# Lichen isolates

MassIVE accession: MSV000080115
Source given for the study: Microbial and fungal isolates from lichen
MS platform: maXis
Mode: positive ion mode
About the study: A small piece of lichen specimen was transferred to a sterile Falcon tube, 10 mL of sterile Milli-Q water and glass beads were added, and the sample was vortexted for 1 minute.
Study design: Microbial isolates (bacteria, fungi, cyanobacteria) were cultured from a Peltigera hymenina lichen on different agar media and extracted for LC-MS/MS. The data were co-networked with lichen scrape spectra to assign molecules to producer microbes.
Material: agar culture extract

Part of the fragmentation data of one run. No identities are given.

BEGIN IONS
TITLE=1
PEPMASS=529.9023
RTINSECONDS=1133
77.0431 69
137.9967 82
210.1186 68
284.2705 68
474.0312 70
487.7812 65
488.2612 70
515.5874 70
526.3941 100
527.3097 90
END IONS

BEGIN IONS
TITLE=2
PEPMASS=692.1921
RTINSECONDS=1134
217.1065 27
277.1703 17
333.7217 18
371.2708 17
388.6771 17
549.4860 100
550.4940 36
551.4991 31
613.9766 17
690.5056 37
END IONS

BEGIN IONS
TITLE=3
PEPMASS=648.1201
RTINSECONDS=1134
122.0968 19
217.1057 100
218.1090 23
299.2776 19
430.3457 23
488.3225 19
498.2415 21
501.3458 20
641.9363 20
645.4926 33
END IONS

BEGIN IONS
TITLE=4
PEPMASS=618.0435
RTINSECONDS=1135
155.1102 49
173.0793 47
217.1007 100
217.1262 47
362.4470 77
372.8831 63
583.9070 48
599.5724 51
615.5742 71
616.5012 84
END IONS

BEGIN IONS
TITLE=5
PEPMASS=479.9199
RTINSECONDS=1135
179.0767 16
207.1280 16
225.1474 26
321.3300 39
421.3649 45
441.3008 96
442.2994 35
461.4284 100
462.4290 26
463.4298 24
END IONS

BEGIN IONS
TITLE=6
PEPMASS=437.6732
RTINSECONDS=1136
281.2695 36
283.2782 33
291.1638 37
301.2874 58
357.3562 100
358.3587 41
417.3191 32
421.3683 44
435.0432 33
435.3365 40
END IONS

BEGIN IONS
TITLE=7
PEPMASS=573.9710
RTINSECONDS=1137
186.1138 59
217.1611 54
251.2294 63
314.2839 55
315.1520 63
337.2418 54
362.2043 67
570.4340 57
571.3492 56
571.4600 100
END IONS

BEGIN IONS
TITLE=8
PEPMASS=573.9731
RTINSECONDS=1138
109.0645 79
255.1734 90
299.2523 84
326.2738 84
464.1907 82
502.2549 80
507.4622 92
566.5583 87
570.8755 100
571.4299 92
END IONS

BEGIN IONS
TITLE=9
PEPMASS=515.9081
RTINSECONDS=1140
226.0897 71
363.1779 73
368.2491 73
447.2430 83
450.3510 82
451.3374 73
466.3494 86
507.8167 79
513.7909 88
514.2836 100
END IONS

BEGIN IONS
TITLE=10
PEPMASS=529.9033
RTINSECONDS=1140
163.1142 58
399.2235 58
487.2762 95
487.7779 100
489.2912 62
507.7719 63
526.3812 79
527.3933 69
527.5250 73
527.6965 67
END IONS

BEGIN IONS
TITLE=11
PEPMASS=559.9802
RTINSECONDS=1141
169.0103 100
226.9522 91
255.7588 89
320.7675 88
399.2437 97
409.1422 100
434.1182 97
543.5187 98
549.3984 88
555.7863 89
END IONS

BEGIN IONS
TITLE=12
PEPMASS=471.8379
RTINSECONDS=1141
151.0246 35
251.1760 31
337.1507 33
339.8848 31
410.3059 37
438.4354 39
452.4288 58
469.1005 69
469.3264 100
470.3368 43
END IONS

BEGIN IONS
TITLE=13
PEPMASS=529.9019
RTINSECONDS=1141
200.9983 85
207.9848 72
357.1490 71
405.1122 68
471.3421 75
488.2864 100
488.7905 86
489.2909 71
503.9244 69
528.1906 77
END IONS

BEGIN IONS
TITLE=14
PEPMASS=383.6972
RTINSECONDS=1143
82.9042 81
149.0583 97
164.0788 83
177.0910 83
224.0814 79
244.9443 79
273.8689 91
305.0149 100
327.1302 79
345.0057 91
END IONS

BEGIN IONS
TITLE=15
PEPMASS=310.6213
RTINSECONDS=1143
130.0502 19
183.2214 18
184.1672 19
212.2353 19
226.2695 21
240.2305 33
254.2437 19
268.3019 100
269.3107 35
296.1513 22
END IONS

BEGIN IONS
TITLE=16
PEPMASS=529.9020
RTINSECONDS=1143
141.0164 58
217.1116 55
225.0921 55
340.2115 52
408.9051 52
416.7667 51
442.2931 71
487.2775 55
488.2709 100
512.4408 71
END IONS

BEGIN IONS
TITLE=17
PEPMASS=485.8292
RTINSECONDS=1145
122.0972 39
179.0823 34
257.1961 32
265.2047 33
362.3377 36
381.2624 33
385.2467 34
414.9173 39
438.0781 39
442.2993 100
END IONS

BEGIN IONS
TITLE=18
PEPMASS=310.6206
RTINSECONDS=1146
65.9469 27
122.8351 27
198.1804 30
238.1497 31
240.2306 51
254.2732 32
268.2980 100
268.7745 32
269.2964 48
296.1935 29
END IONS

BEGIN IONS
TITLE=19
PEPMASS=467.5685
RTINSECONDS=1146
196.2527 35
211.1045 35
215.1237 43
416.6953 37
419.4368 39
421.7173 42
429.5274 36
449.3821 100
454.3836 36
464.8666 36
END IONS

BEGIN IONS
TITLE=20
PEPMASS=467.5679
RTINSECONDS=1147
217.1039 26
240.1589 28
267.9211 28
339.0072 25
365.0138 33
389.7632 28
449.3873 100
450.3811 33
465.3874 29
465.8801 27
END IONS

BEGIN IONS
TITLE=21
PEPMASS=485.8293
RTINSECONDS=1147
143.0822 46
151.1576 61
157.0297 50
219.1724 59
315.1647 57
337.1344 44
385.2260 66
441.2977 78
442.2992 100
483.3351 66
END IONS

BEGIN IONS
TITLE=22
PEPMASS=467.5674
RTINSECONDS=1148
95.0887 64
151.1504 65
152.0712 75
157.1046 65
193.9829 68
239.1531 64
337.2918 68
393.8115 73
421.2895 77
449.3849 100
END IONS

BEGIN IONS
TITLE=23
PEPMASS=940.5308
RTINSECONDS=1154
217.1063 100
233.1717 90
369.2373 90
371.1626 96
400.2169 90
403.9027 98
514.4370 94
695.1127 92
852.7340 96
937.8858 94
END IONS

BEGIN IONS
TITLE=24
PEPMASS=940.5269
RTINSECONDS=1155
201.1126 61
240.2674 57
278.2142 57
359.2010 55
360.7522 65
428.4097 58
612.4510 62
931.4535 58
937.7933 68
938.8581 100
END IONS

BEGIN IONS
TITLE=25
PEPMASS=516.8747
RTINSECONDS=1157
214.0899 45
363.3080 53
364.3216 43
381.2914 44
438.3349 39
443.3698 75
470.3589 51
498.3749 44
499.3789 37
515.3610 100
END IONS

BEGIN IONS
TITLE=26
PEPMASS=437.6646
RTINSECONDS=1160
190.9221 70
302.9189 63
321.3264 67
339.3434 68
353.1073 83
357.3601 96
358.3556 68
381.2848 91
421.3591 100
435.3077 65
END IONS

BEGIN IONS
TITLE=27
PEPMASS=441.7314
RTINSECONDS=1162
217.1044 70
247.9099 70
352.6780 74
357.1491 100
359.0368 77
361.7013 91
382.3155 68
383.3119 67
421.3650 83
438.2354 65
END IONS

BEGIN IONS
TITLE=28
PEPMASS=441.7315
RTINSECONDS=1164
103.9043 61
213.8481 63
251.2000 65
315.1586 68
342.0443 63
347.1664 71
362.1058 58
420.7440 68
421.3584 100
439.9702 65
END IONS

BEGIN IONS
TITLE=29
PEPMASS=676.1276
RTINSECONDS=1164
109.1048 88
218.1077 68
235.1695 68
247.8438 67
421.2297 67
475.4506 66
497.0274 71
587.4186 100
657.6653 78
673.5757 74
END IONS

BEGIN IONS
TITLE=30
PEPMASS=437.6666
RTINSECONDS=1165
105.1326 52
129.9927 54
348.6727 56
357.3577 100
358.3636 60
367.8787 53
391.4041 56
413.4326 54
421.3603 85
435.3260 63
END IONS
